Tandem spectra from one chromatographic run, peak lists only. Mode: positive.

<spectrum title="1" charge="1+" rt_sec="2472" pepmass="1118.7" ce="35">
<peak_mz>524.4 549.0 647.9 877.5 894.6 963.3 974.6 1008.2 1082.1 1100.6</peak_mz>
<ab>41 24 27 60 76 35 66 83 100 33</ab>
</spectrum>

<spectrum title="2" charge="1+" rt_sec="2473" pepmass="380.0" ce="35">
<peak_mz>311.9</peak_mz>
<ab>100</ab>
</spectrum>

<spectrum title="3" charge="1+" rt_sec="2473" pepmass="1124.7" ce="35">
<peak_mz>994.5 995.5 1037.6 1038.6 1065.7 1066.6 1095.6 1096.7 1105.6 1106.6</peak_mz>
<ab>7 6 3 4 100 97 3 3 25 23</ab>
</spectrum>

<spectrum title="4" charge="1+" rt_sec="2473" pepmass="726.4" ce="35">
<peak_mz>347.2 464.0 608.3 609.3 627.4 628.3 685.6 699.3 707.6 708.5</peak_mz>
<ab>16 27 86 93 100 77 21 17 75 45</ab>
</spectrum>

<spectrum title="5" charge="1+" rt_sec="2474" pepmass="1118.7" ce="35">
<peak_mz>671.3 736.3 862.8 918.5 1008.4 1026.8 1033.7 1082.5 1091.6 1100.4</peak_mz>
<ab>49 46 30 24 23 100 84 41 71 47</ab>
</spectrum>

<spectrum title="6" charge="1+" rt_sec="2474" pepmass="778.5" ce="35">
<peak_mz>250.9 500.5 518.4 617.9 665.3 666.8 699.4 700.2 704.3 759.9</peak_mz>
<ab>16 100 85 29 25 22 12 16 23 53</ab>
</spectrum>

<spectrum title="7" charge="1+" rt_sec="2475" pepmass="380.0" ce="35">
<peak_mz>311.9</peak_mz>
<ab>100</ab>
</spectrum>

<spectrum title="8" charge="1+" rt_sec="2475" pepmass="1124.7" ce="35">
<peak_mz>994.6 995.6 1037.7 1038.7 1065.6 1066.6 1095.7 1096.8 1105.7 1106.7</peak_mz>
<ab>7 7 3 3 83 100 3 3 19 23</ab>
</spectrum>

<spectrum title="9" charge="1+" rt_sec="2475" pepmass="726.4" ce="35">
<peak_mz>351.4 553.4 557.6 568.8 608.2 609.3 613.4 627.4 707.3 708.3</peak_mz>
<ab>7 6 6 11 53 40 13 100 25 9</ab>
</spectrum>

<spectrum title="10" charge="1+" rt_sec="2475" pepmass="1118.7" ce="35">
<peak_mz>485.6 588.1 648.2 680.5 799.8 980.4 1008.8 1082.6 1091.5 1101.2</peak_mz>
<ab>100 26 18 14 31 44 27 46 26 81</ab>
</spectrum>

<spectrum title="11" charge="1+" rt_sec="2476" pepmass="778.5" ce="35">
<peak_mz>221.2 350.2 500.4 518.4 557.2 607.9 666.7 700.4 718.4 760.8</peak_mz>
<ab>11 12 100 39 11 13 20 9 10 15</ab>
</spectrum>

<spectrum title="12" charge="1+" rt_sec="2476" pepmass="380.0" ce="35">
<peak_mz>311.9</peak_mz>
<ab>100</ab>
</spectrum>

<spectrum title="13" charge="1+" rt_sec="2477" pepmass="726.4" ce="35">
<peak_mz>499.5 608.3 609.2 614.4 627.4 682.9 689.1 690.7 707.6 708.9</peak_mz>
<ab>33 69 55 34 100 70 20 20 48 24</ab>
</spectrum>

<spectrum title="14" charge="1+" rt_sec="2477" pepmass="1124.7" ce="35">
<peak_mz>994.6 995.6 1037.6 1038.6 1065.6 1066.6 1095.6 1096.7 1105.7 1106.6</peak_mz>
<ab>8 6 3 4 100 94 3 4 22 25</ab>
</spectrum>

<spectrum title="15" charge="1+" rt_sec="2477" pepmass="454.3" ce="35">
<peak_mz>282.3 313.3 393.1 436.1</peak_mz>
<ab>2 84 6 100</ab>
</spectrum>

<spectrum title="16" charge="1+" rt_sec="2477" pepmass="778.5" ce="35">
<peak_mz>372.6 441.2 500.3 518.2 615.7 666.9 699.5 714.4 755.2 759.6</peak_mz>
<ab>24 48 100 70 28 44 33 28 40 31</ab>
</spectrum>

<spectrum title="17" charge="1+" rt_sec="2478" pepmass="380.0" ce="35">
<peak_mz>312.0</peak_mz>
<ab>100</ab>
</spectrum>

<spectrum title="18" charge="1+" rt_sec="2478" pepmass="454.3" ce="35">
<peak_mz>282.3 313.3 393.1 436.1</peak_mz>
<ab>3 82 6 100</ab>
</spectrum>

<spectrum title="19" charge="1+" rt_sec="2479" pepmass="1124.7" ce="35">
<peak_mz>994.6 995.6 1037.8 1038.6 1065.6 1066.6 1095.6 1096.7 1105.6 1106.6</peak_mz>
<ab>6 7 3 4 90 100 4 3 21 24</ab>
</spectrum>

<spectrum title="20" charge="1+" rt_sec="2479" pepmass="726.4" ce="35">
<peak_mz>375.6 564.2 608.5 609.4 613.4 616.3 627.4 628.3 657.0 703.5</peak_mz>
<ab>14 23 41 40 27 22 100 53 26 26</ab>
</spectrum>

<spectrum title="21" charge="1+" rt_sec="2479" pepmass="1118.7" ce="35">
<peak_mz>372.6 610.6 653.6 776.2 779.6 908.4 987.3 1021.9 1030.8 1091.8</peak_mz>
<ab>20 100 32 33 54 66 42 59 33 23</ab>
</spectrum>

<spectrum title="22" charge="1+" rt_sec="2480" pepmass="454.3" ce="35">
<peak_mz>313.3 393.2 436.1</peak_mz>
<ab>84 5 100</ab>
</spectrum>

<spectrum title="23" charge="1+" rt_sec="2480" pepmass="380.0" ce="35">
<peak_mz>311.9</peak_mz>
<ab>100</ab>
</spectrum>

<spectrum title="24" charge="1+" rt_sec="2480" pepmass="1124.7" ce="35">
<peak_mz>864.5 994.6 995.6 1038.6 1065.6 1066.6 1067.7 1096.7 1105.6 1106.6</peak_mz>
<ab>2 4 6 4 35 100 2 3 8 26</ab>
</spectrum>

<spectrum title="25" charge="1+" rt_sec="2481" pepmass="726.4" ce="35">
<peak_mz>329.4 608.3 609.2 613.5 614.5 627.4 628.3 680.3 707.3 708.5</peak_mz>
<ab>27 48 95 24 23 67 37 25 100 27</ab>
</spectrum>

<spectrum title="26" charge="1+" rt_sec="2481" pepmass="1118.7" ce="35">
<peak_mz>474.5 589.6 794.1 918.4 980.3 1008.8 1034.3 1061.7 1091.6 1100.6</peak_mz>
<ab>17 26 87 69 40 37 29 29 21 100</ab>
</spectrum>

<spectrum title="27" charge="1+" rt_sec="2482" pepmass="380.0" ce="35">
<peak_mz>311.9</peak_mz>
<ab>100</ab>
</spectrum>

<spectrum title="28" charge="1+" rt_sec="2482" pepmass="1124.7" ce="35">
<peak_mz>994.6 995.6 1037.8 1038.7 1065.7 1066.6 1095.7 1096.7 1105.7 1106.7</peak_mz>
<ab>8 6 3 4 99 100 4 4 23 25</ab>
</spectrum>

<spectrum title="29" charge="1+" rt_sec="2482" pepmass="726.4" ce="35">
<peak_mz>608.5 609.3 613.4 614.5 625.4 627.4 628.6 667.1 675.6 685.7</peak_mz>
<ab>45 37 100 19 17 90 44 19 21 20</ab>
</spectrum>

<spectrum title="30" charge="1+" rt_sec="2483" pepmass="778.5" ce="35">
<peak_mz>342.3 352.2 500.4 518.4 548.7 570.0 606.6 648.0 698.4 760.3</peak_mz>
<ab>10 20 100 58 23 10 22 11 16 78</ab>
</spectrum>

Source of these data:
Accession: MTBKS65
